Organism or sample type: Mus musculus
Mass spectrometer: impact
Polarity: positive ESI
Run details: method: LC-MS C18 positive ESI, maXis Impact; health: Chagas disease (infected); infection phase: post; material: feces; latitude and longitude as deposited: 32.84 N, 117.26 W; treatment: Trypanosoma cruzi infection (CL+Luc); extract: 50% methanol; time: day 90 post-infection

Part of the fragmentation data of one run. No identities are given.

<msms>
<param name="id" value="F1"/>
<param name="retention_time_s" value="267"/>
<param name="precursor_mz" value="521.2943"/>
<x>107.091 125.103 126.028 134.051 137.064 147.121 148.013 156.081 177.062 180.107 235.174 324.148 343.170 344.180 345.143 351.187 378.155 397.278 401.140 449.275 450.278 451.281 484.243 500.222 518.216 518.283 519.288 521.295</x>
<abundance>2 2 2 2 2 2 3 2 2 3 2 2 3 1 2 2 2 2 2 60 16 3 1 2 2 2 6 100</abundance>
</msms>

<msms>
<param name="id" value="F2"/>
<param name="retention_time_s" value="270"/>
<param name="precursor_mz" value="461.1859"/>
<x>137.066 152.062 157.103 228.052 250.148 266.094 286.183 304.192 315.113 323.098 328.107 329.118 330.120 336.118 337.116 337.255 364.142 372.156 373.153 373.651 384.154 392.653 393.162 438.676 453.173 459.235 459.285 461.186</x>
<abundance>11 5 4 10 4 4 6 10 5 7 5 6 4 5 4 5 11 8 13 4 11 4 7 7 5 5 15 100</abundance>
</msms>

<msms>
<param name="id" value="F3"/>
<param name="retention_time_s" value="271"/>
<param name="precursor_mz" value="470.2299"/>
<x>110.077 133.092 137.065 156.081 164.074 180.105 228.052 229.055 229.079 247.090 259.149 261.126 317.151 327.137 333.176 345.031 345.148 346.150 347.159 348.145 349.172 351.187 367.180 369.197 385.194 429.266 468.309 470.235</x>
<abundance>3 2 3 9 2 4 2 2 2 2 2 12 2 3 2 2 100 22 2 2 2 6 4 4 1 3 9 2</abundance>
</msms>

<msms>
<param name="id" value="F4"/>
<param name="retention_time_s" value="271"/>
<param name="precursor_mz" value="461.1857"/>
<x>72.088 105.075 121.107 126.027 131.091 136.069 137.066 145.106 199.153 228.054 275.093 286.183 304.194 307.099 323.104 336.104 337.254 364.141 372.157 373.147 383.145 384.152 393.654 439.173 458.266 459.240 459.285 461.186</x>
<abundance>6 8 6 7 7 6 26 9 8 9 6 14 29 6 9 6 6 10 14 20 6 9 7 7 6 14 15 100</abundance>
</msms>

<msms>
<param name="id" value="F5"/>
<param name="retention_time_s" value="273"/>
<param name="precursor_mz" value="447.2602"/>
<x>93.078 110.077 121.107 124.083 134.034 135.122 136.068 137.067 140.113 145.106 156.081 159.123 177.060 213.168 223.141 253.199 271.211 279.237 293.214 351.189 369.202 375.237 376.241 377.245 395.297 397.317 445.259 447.259</x>
<abundance>2 4 3 3 6 2 5 2 3 4 2 2 2 2 2 3 3 3 3 3 3 100 23 3 2 2 8 100</abundance>
</msms>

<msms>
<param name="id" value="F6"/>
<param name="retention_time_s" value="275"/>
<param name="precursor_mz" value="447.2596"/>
<x>109.106 110.077 119.093 124.083 134.034 136.066 140.114 145.104 151.117 156.082 159.123 161.138 213.167 253.196 271.210 302.166 317.196 351.185 369.197 375.238 376.242 377.245 387.201 389.249 395.298 406.307 445.260 447.260</x>
<abundance>2 2 3 3 2 3 5 3 2 4 3 3 3 3 3 3 2 3 4 98 21 4 2 2 2 2 13 100</abundance>
</msms>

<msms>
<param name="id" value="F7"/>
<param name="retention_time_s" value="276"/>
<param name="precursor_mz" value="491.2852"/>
<x>93.077 130.073 133.106 145.106 147.121 149.099 159.123 180.108 229.078 247.090 273.105 312.200 333.174 349.172 351.188 352.188 367.183 369.198 370.202 387.211 419.265 420.267 421.269 447.262 465.259 472.341 489.317 491.285</x>
<abundance>2 2 2 2 2 3 2 3 3 3 2 2 4 2 13 2 2 12 2 5 71 14 2 2 2 2 9 100</abundance>
</msms>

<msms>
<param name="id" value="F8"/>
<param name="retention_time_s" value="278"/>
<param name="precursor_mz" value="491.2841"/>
<x>130.069 133.107 149.099 180.106 229.079 247.089 273.108 323.145 333.176 349.170 351.188 361.222 367.134 367.181 368.136 369.146 369.195 370.197 387.210 419.265 420.266 421.268 429.239 433.277 465.252 489.253 489.319 491.284</x>
<abundance>1 2 2 4 2 2 2 1 2 2 6 1 3 1 2 3 6 1 1 78 17 2 1 2 3 2 6 100</abundance>
</msms>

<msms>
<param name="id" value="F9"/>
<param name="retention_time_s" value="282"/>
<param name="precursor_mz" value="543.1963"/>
<x>110.077 133.109 180.108 331.087 355.266 373.275 395.294 401.198 413.230 421.238 427.220 428.224 429.299 431.242 443.190 445.228 446.236 451.493 460.307 463.238 464.235 498.496 507.497 525.176 536.236 540.266 541.303 543.196</x>
<abundance>11 11 19 23 22 11 13 10 13 15 33 16 13 17 16 100 24 13 25 32 12 10 13 28 13 9 30 77</abundance>
</msms>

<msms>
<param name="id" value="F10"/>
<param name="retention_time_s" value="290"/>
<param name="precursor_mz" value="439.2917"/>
<x>85.035 93.077 103.082 123.050 124.054 131.075 137.065 144.108 145.109 149.065 149.141 161.137 163.047 163.081 177.098 199.157 249.189 250.148 277.184 278.187 295.193 308.069 315.202 351.086 379.215 382.321 437.253 439.290</x>
<abundance>56 5 15 98 8 44 52 19 8 11 5 8 6 12 9 7 24 5 100 15 7 13 6 7 28 7 9 35</abundance>
</msms>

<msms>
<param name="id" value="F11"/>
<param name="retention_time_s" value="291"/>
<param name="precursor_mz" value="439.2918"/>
<x>85.035 103.083 107.091 123.050 124.053 131.076 137.066 138.070 144.109 145.106 151.081 159.122 161.138 177.059 247.126 249.191 250.147 267.174 277.183 308.070 309.075 325.109 351.090 353.248 379.215 382.322 422.164 439.291</x>
<abundance>18 12 7 53 6 38 100 7 7 8 7 8 8 10 8 8 13 11 34 38 7 9 22 7 6 7 9 8</abundance>
</msms>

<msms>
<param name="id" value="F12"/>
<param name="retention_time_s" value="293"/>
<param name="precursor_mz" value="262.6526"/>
<x>81.077 91.062 95.093 97.974 105.076 107.092 119.091 131.091 133.108 143.092 145.107 147.122 159.122 165.099 169.077 170.084 176.081 177.090 193.044 195.059 196.099 197.114 203.063 206.120 215.126 217.079 224.129 233.134</x>
<abundance>31 40 34 37 60 75 41 41 47 38 37 33 38 32 36 76 32 34 45 37 40 39 48 61 53 31 100 33</abundance>
</msms>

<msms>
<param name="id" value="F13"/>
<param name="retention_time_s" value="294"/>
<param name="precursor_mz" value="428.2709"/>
<x>107.092 119.092 131.093 133.107 145.108 147.122 159.121 161.137 171.119 185.138 199.153 207.142 213.169 227.183 245.157 247.175 261.188 353.252 354.251 355.266 356.270 371.257 373.277 374.278 393.211 411.224 412.226 413.309</x>
<abundance>22 25 18 24 25 34 31 41 20 14 21 19 21 21 16 40 28 44 25 100 22 21 72 20 16 53 18 14</abundance>
</msms>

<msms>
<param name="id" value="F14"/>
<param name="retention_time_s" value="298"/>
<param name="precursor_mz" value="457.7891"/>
<x>95.092 119.091 121.109 133.109 145.106 147.122 149.102 159.123 161.138 173.139 189.133 199.151 203.146 245.155 355.266 356.271 387.237 389.253 390.255 409.189 413.257 427.198 429.236 431.269 447.245 448.246 449.276 455.261</x>
<abundance>6 5 5 6 5 7 36 14 8 5 5 6 6 6 25 7 5 100 7 5 5 5 11 15 16 5 5 5</abundance>
</msms>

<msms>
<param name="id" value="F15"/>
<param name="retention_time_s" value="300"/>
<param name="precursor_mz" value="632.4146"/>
<x>81.077 131.076 159.123 161.137 173.137 181.128 193.127 247.171 337.257 338.259 355.267 356.270 373.277 374.280 410.258 411.222 419.266 429.232 430.237 431.282 447.246 448.248 465.255 466.258 467.260 483.267 484.265 632.414</x>
<abundance>4 5 13 11 5 4 5 6 11 4 100 27 35 11 4 7 6 22 6 4 53 15 63 21 4 11 4 90</abundance>
</msms>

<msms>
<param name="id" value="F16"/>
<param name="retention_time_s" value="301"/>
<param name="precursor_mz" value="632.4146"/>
<x>147.123 159.122 161.138 173.138 195.143 247.176 337.256 355.267 356.270 373.277 374.280 410.264 411.224 419.269 429.235 430.238 445.226 447.245 448.248 463.236 465.255 466.260 467.260 481.250 483.264 484.271 565.356 632.416</x>
<abundance>6 11 8 6 4 4 12 100 29 30 10 4 7 4 17 3 4 46 11 4 60 17 3 5 11 6 4 44</abundance>
</msms>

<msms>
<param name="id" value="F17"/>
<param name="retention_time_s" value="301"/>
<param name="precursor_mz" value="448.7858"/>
<x>85.035 95.092 121.107 131.091 133.107 135.123 145.107 147.123 157.106 159.122 161.138 173.138 193.127 195.142 199.153 337.255 353.250 355.266 356.270 373.275 411.223 412.228 429.235 430.236 445.227 446.236 446.402 447.244</x>
<abundance>7 6 7 5 6 8 8 7 4 22 11 8 4 6 5 8 4 48 14 6 16 5 36 13 6 5 9 100</abundance>
</msms>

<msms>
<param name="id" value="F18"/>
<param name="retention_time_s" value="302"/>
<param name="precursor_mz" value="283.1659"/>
<x>81.078 93.076 95.092 105.077 107.092 119.092 131.091 133.108 145.106 147.123 150.069 159.123 161.138 183.091 187.112 191.112 193.043 196.115 197.113 200.119 203.064 203.106 206.120 215.125 224.130 233.135 269.110 271.126</x>
<abundance>8 7 13 11 8 8 8 10 12 9 7 20 9 7 15 9 7 14 13 22 8 8 45 76 100 29 13 10</abundance>
</msms>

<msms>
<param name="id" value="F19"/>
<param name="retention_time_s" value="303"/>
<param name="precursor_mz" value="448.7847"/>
<x>95.092 107.092 109.108 119.092 131.091 133.107 135.124 145.107 147.123 159.122 161.139 173.138 199.153 213.168 271.210 337.255 353.248 355.267 356.268 373.278 411.223 427.219 429.234 430.240 445.230 446.234 446.400 447.243</x>
<abundance>7 7 6 7 7 10 7 11 12 24 14 9 8 7 7 10 6 58 14 9 19 10 46 14 19 8 13 100</abundance>
</msms>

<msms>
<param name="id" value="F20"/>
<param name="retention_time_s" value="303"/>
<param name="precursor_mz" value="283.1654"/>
<x>91.061 95.092 105.076 107.092 119.091 131.092 133.107 143.059 145.107 147.123 159.123 161.137 178.104 181.093 185.139 187.111 190.101 196.116 197.113 200.120 203.065 206.119 215.124 224.130 233.134 253.119 269.110 271.125</x>
<abundance>6 15 11 8 6 9 10 8 10 12 20 7 10 6 7 15 7 14 13 17 8 35 62 100 29 7 9 9</abundance>
</msms>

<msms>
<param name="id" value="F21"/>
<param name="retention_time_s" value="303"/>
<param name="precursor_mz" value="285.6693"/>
<x>95.092 105.076 107.092 119.092 121.108 131.092 133.106 144.068 145.107 147.123 157.106 159.122 161.138 178.102 187.111 190.100 191.112 196.114 197.113 200.120 203.107 206.120 215.124 224.129 233.135 253.116 269.109 271.125</x>
<abundance>9 9 6 6 6 5 9 7 9 8 6 18 9 5 13 7 6 10 10 13 7 37 67 100 31 5 8 8</abundance>
</msms>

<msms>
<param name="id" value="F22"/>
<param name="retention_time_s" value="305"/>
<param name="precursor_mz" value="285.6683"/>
<x>81.078 95.091 105.076 107.092 119.092 131.091 133.106 145.107 147.122 157.107 159.121 161.137 181.093 187.111 190.098 191.111 196.099 197.112 200.119 203.063 203.106 206.119 215.124 224.129 233.134 251.098 269.109 271.125</x>
<abundance>6 10 10 6 7 7 7 8 6 6 15 8 6 9 9 7 12 10 12 6 9 37 67 100 32 6 9 10</abundance>
</msms>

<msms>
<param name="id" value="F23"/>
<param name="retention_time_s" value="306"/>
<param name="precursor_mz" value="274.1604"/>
<x>81.078 91.062 93.077 95.092 105.077 107.092 119.093 121.107 131.092 133.107 145.105 157.104 159.122 161.138 185.136 191.116 193.042 196.098 196.114 200.118 203.107 205.104 206.118 215.124 224.129 233.135 269.110 271.123</x>
<abundance>18 21 17 25 29 31 18 21 24 25 25 19 29 16 18 20 16 24 24 17 20 23 46 100 92 37 32 21</abundance>
</msms>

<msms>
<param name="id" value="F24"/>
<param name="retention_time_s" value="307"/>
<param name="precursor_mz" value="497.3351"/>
<x>103.082 121.106 131.077 132.078 133.107 135.120 147.122 149.101 149.137 150.105 159.121 189.132 203.149 211.155 338.271 355.265 356.272 417.237 435.247 445.238 447.240 448.247 465.255 466.257 466.324 483.263 484.268 495.287</x>
<abundance>25 19 97 17 15 11 10 100 10 10 10 45 9 9 11 21 9 11 11 9 21 14 15 21 10 9 10 15</abundance>
</msms>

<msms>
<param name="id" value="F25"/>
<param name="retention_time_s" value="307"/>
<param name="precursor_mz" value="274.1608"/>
<x>81.077 93.075 95.091 105.077 107.093 109.107 145.106 147.122 149.102 149.139 159.123 171.122 174.087 183.090 193.043 196.097 197.108 200.121 205.123 206.119 215.124 217.080 224.130 231.094 233.134 253.198 269.109 271.123</x>
<abundance>14 12 23 18 14 14 26 11 10 10 16 10 10 11 11 18 10 13 13 30 42 11 100 10 25 10 15 15</abundance>
</msms>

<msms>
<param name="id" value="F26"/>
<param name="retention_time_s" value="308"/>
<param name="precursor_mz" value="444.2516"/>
<x>95.091 107.092 109.108 120.085 122.066 124.082 133.107 135.123 138.097 139.101 140.113 145.108 147.120 149.101 159.122 161.137 207.153 235.150 251.180 252.184 253.199 279.175 355.267 411.222 429.233 432.267 433.268 444.253</x>
<abundance>6 4 5 4 22 12 6 5 100 10 20 5 4 4 11 7 19 9 48 9 4 7 14 4 14 5 4 20</abundance>
</msms>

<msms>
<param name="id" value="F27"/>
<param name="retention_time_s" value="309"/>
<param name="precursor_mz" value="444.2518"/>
<x>95.092 105.078 107.092 109.110 122.065 124.082 133.107 135.122 138.097 139.101 140.114 145.106 147.123 149.101 159.122 161.137 207.152 235.150 251.178 252.181 253.195 269.194 279.172 314.148 355.265 429.233 441.290 444.247</x>
<abundance>6 6 7 8 15 12 10 7 100 12 25 8 9 9 14 10 21 10 52 9 10 6 12 7 23 20 6 21</abundance>
</msms>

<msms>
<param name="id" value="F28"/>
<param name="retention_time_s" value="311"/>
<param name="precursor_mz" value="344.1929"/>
<x>81.078 88.044 91.062 95.092 107.092 109.108 133.107 135.085 135.119 139.028 147.125 154.168 155.148 157.108 177.171 187.041 188.044 222.187 223.180 228.051 239.151 240.153 240.199 280.176 284.177 344.189</x>
<abundance>11 8 10 10 8 7 9 5 6 8 11 7 17 5 5 17 7 30 6 19 100 12 11 5 6 9</abundance>
</msms>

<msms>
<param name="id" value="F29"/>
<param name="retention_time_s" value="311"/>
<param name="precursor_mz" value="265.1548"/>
<x>93.077 95.092 98.982 105.078 107.093 121.108 131.091 133.108 135.123 143.092 145.107 147.122 159.122 161.138 170.083 172.089 181.096 187.116 191.112 200.119 205.111 206.120 215.125 223.120 224.129 232.127 233.134 252.192</x>
<abundance>16 20 11 24 13 11 11 15 9 11 14 18 25 16 10 10 9 9 11 31 11 62 79 13 100 15 46 16</abundance>
</msms>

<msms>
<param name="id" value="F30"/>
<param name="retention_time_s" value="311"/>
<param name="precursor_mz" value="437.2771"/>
<x>81.077 93.077 105.076 107.093 109.108 133.110 145.107 147.123 159.122 161.137 177.133 187.151 189.170 263.085 281.094 317.181 333.178 335.192 336.193 351.184 353.207 353.253 355.265 381.317 429.234 431.265 435.182 435.247</x>
<abundance>8 9 14 9 11 10 21 16 15 14 8 9 9 31 13 17 12 100 13 9 74 10 19 16 12 11 8 9</abundance>
</msms>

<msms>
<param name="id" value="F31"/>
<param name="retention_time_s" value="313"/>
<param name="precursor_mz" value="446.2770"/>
<x>95.093 105.077 107.093 109.107 119.091 135.122 138.098 145.107 147.123 149.137 157.107 159.123 173.139 197.137 209.136 216.113 251.178 337.257 355.267 356.273 373.279 411.220 427.248 428.251 429.235 430.239 443.290 444.248</x>
<abundance>22 22 25 21 18 19 63 31 23 22 19 53 19 19 16 20 34 19 100 23 27 25 38 25 74 25 17 18</abundance>
</msms>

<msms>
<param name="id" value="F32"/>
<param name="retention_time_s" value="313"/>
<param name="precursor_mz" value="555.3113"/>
<x>85.036 105.076 109.109 119.092 120.087 122.033 130.056 130.093 133.108 144.108 161.138 164.044 166.092 183.072 189.169 203.184 231.178 277.095 333.210 334.212 337.258 355.266 413.237 455.317 457.329 465.260 553.300 555.313</x>
<abundance>14 6 4 6 8 4 19 4 6 11 4 3 11 4 9 6 4 5 25 7 7 5 4 7 5 4 9 100</abundance>
</msms>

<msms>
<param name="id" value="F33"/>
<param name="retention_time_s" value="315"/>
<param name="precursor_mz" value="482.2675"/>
<x>86.104 120.086 126.135 147.121 158.102 159.121 160.082 161.137 162.119 169.139 176.112 188.150 241.160 245.171 279.175 289.195 290.197 317.183 318.187 335.193 336.199 337.199 353.204 354.206 355.263 373.276 465.255 480.328</x>
<abundance>3 3 3 4 12 4 4 3 5 5 24 9 10 5 3 18 5 16 4 100 17 4 79 9 7 4 6 3</abundance>
</msms>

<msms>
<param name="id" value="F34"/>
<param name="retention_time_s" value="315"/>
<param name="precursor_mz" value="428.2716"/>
<x>85.036 105.076 107.092 119.092 121.106 133.107 135.123 145.108 147.123 159.123 161.138 173.138 185.138 187.152 199.154 207.143 211.153 213.169 245.159 247.173 261.190 337.255 355.267 356.270 373.277 374.282 411.223 412.228</x>
<abundance>6 6 10 8 6 9 6 9 19 16 16 6 5 5 7 6 7 11 9 17 11 7 100 26 43 9 25 8</abundance>
</msms>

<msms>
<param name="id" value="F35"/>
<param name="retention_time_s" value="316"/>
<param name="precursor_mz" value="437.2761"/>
<x>97.109 107.091 131.091 133.107 135.128 145.106 147.122 149.100 159.123 161.137 189.133 204.180 247.171 267.212 268.217 276.198 335.194 336.200 339.230 353.202 355.268 356.269 373.279 374.281 407.173 409.185 427.196 429.238</x>
<abundance>16 12 12 15 17 18 23 23 18 19 14 79 20 80 14 33 47 11 30 43 100 24 20 12 19 38 45 13</abundance>
</msms>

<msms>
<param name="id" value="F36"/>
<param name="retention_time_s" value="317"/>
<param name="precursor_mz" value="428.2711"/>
<x>85.035 105.077 107.092 119.091 133.107 135.122 145.107 147.122 159.123 161.138 173.138 199.153 207.142 213.168 227.183 245.158 247.173 254.206 259.173 261.191 337.256 355.266 356.270 373.276 374.280 393.213 411.223 412.227</x>
<abundance>4 3 5 4 5 3 9 9 9 10 4 5 3 8 4 7 10 4 4 6 5 100 27 24 6 4 19 6</abundance>
</msms>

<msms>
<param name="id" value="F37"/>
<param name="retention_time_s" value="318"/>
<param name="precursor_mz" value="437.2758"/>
<x>133.107 145.108 147.123 149.102 159.122 161.139 199.153 204.181 205.185 213.172 227.184 247.174 267.210 268.215 275.213 276.200 335.194 339.229 353.202 355.267 356.267 373.278 407.173 409.184 411.223 425.188 427.198 429.236</x>
<abundance>13 20 14 21 23 11 14 44 11 10 13 10 50 11 10 40 45 20 25 100 23 15 17 47 13 12 28 11</abundance>
</msms>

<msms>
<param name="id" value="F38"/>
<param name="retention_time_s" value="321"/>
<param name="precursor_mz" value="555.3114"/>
<x>85.036 103.083 119.091 120.086 122.033 130.092 131.076 133.108 144.107 147.123 166.091 183.069 189.169 274.116 277.093 333.208 334.215 337.258 355.267 454.301 455.312 456.321 457.330 465.263 473.325 553.259 553.300 555.311</x>
<abundance>16 8 7 9 7 9 39 9 16 8 16 6 8 6 9 19 6 6 8 6 47 10 9 7 7 7 8 100</abundance>
</msms>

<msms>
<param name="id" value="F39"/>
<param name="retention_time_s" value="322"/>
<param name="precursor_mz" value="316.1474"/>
<x>96.090 107.091 120.088 121.093 124.080 125.086 135.086 138.097 165.093 166.093 171.120 178.060 180.107 181.110 182.103 196.071 204.036 206.054 214.080 222.047 223.052 224.065 236.061 240.059 241.061 242.074 258.068</x>
<abundance>3 5 8 4 11 3 3 16 3 5 3 4 100 13 3 10 7 6 8 22 3 7 3 30 4 8 27</abundance>
</msms>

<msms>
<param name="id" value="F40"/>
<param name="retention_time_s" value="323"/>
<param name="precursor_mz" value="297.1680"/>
<x>93.078 95.093 105.076 107.093 109.107 123.050 124.055 125.061 131.079 133.024 133.057 137.066 149.063 153.071 154.080 160.060 166.093 173.089 174.098 177.098 180.108 191.064 203.115 209.073 232.138 249.104 261.159 277.185</x>
<abundance>10 17 9 10 12 100 11 15 12 10 9 10 10 8 40 10 12 15 45 8 12 12 41 13 17 12 11 11</abundance>
</msms>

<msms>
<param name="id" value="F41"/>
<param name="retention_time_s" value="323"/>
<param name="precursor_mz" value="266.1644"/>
<x>91.061 95.092 97.975 105.076 107.091 115.985 119.091 131.089 145.107 147.122 159.122 169.075 170.083 175.032 176.084 183.092 189.092 190.101 193.044 196.100 197.110 203.065 203.107 206.119 215.124 217.081 224.130 233.134</x>
<abundance>16 15 19 25 33 15 26 14 19 23 19 40 51 16 18 28 14 13 19 20 15 20 16 42 31 14 100 33</abundance>
</msms>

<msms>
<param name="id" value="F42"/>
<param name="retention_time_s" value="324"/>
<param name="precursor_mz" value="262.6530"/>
<x>91.061 97.974 105.076 107.092 115.984 119.091 131.092 133.107 145.106 147.123 149.103 157.108 159.124 169.075 170.083 171.120 175.031 183.092 185.053 190.098 196.100 203.064 206.117 215.125 217.076 224.129 233.133 251.099</x>
<abundance>13 19 17 25 18 18 14 14 18 14 13 12 17 18 20 11 12 19 14 16 15 13 19 32 12 100 19 12</abundance>
</msms>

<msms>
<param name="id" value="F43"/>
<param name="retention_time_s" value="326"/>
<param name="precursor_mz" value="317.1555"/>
<x>93.077 95.093 106.073 109.109 120.087 121.095 124.082 133.106 136.118 138.097 166.093 178.059 180.107 181.109 189.165 196.071 204.039 206.055 214.081 222.050 223.052 224.065 228.059 240.059 241.060 242.075 243.072 258.069</x>
<abundance>2 3 2 2 8 4 14 2 3 12 4 5 100 13 2 8 8 6 9 20 5 11 3 34 6 19 3 17</abundance>
</msms>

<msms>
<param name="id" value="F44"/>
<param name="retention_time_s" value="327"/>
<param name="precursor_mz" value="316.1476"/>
<x>81.077 93.078 120.087 121.097 124.081 134.103 135.120 137.065 138.098 162.097 166.090 178.061 180.107 181.110 182.113 196.069 204.039 205.044 206.056 214.078 222.047 223.055 224.064 240.059 241.061 242.075 258.069 259.070</x>
<abundance>3 4 7 5 12 3 3 4 9 3 4 6 100 10 4 13 10 3 6 6 20 4 10 39 4 20 15 3</abundance>
</msms>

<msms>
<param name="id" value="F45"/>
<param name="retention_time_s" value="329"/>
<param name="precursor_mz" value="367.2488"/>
<x>81.077 93.078 121.107 133.109 139.118 145.108 149.099 156.081 157.107 159.122 161.133 332.301 334.309 365.234 365.268 367.249</x>
<abundance>3 5 4 5 3 4 4 4 4 4 4 3 4 11 11 100</abundance>
</msms>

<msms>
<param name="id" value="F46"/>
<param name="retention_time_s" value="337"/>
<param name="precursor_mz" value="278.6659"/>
<x>81.077 91.061 93.077 95.093 105.077 107.093 109.107 115.060 119.090 121.107 133.108 145.106 147.121 150.069 159.033 159.123 160.035 161.137 187.027 215.124 219.147 224.130 225.136 228.051 229.054 230.047 233.134 271.128</x>
<abundance>12 10 22 23 12 15 16 25 14 16 15 18 22 12 53 12 23 13 11 12 10 25 27 100 44 11 11 13</abundance>
</msms>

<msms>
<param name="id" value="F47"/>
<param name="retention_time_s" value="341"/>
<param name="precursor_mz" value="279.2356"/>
<x>81.077 91.061 93.076 95.092 105.076 107.092 109.108 119.091 121.108 133.108 144.069 147.123 149.138 150.069 161.139 170.082 171.091 177.091 184.098 197.106 204.114 207.057 217.078 225.136 231.093 253.115 257.111 271.125</x>
<abundance>29 26 40 38 33 39 32 28 22 29 24 36 19 20 25 35 25 45 36 36 24 29 32 100 19 23 35 40</abundance>
</msms>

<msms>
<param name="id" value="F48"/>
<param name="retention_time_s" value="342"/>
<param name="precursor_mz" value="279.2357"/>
<x>79.062 81.077 93.076 95.093 105.076 107.092 109.108 119.092 121.107 130.053 135.123 147.123 161.138 164.083 170.084 171.091 177.092 184.099 197.108 203.063 204.113 207.060 217.079 225.137 234.142 257.111 269.112 271.126</x>
<abundance>15 23 27 35 31 39 33 29 19 26 30 21 19 17 30 16 40 26 27 15 15 24 15 100 20 26 17 40</abundance>
</msms>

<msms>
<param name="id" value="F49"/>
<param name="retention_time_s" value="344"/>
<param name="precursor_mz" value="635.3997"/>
<x>536.237 537.239 563.379 564.381 565.384 635.400</x>
<abundance>2 1 20 6 1 100</abundance>
</msms>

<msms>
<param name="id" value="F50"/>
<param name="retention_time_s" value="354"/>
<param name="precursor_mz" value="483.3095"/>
<x>95.092 149.101 159.123 161.136 189.131 209.118 317.178 333.242 334.245 335.191 336.193 353.202 354.209 406.265 409.349 424.276 424.777 428.220 433.283 435.251 445.302 461.262 465.298 467.199 478.214 481.287 481.329 483.310</x>
<abundance>2 11 2 2 5 3 2 6 2 7 3 8 3 2 3 2 2 3 2 2 3 2 3 2 3 7 3 100</abundance>
</msms>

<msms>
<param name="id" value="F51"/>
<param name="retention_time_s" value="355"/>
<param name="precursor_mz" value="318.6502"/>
<x>81.078 95.094 105.076 119.091 121.108 145.106 147.122 157.107 159.122 161.137 173.137 192.039 199.150 202.024 210.048 213.167 220.033 222.011 227.184 228.058 238.044 246.013 254.037 256.052 264.021 282.032 283.035 300.040</x>
<abundance>8 8 9 9 11 11 11 8 17 8 8 12 11 12 14 7 15 7 9 17 25 18 14 38 47 100 16 9</abundance>
</msms>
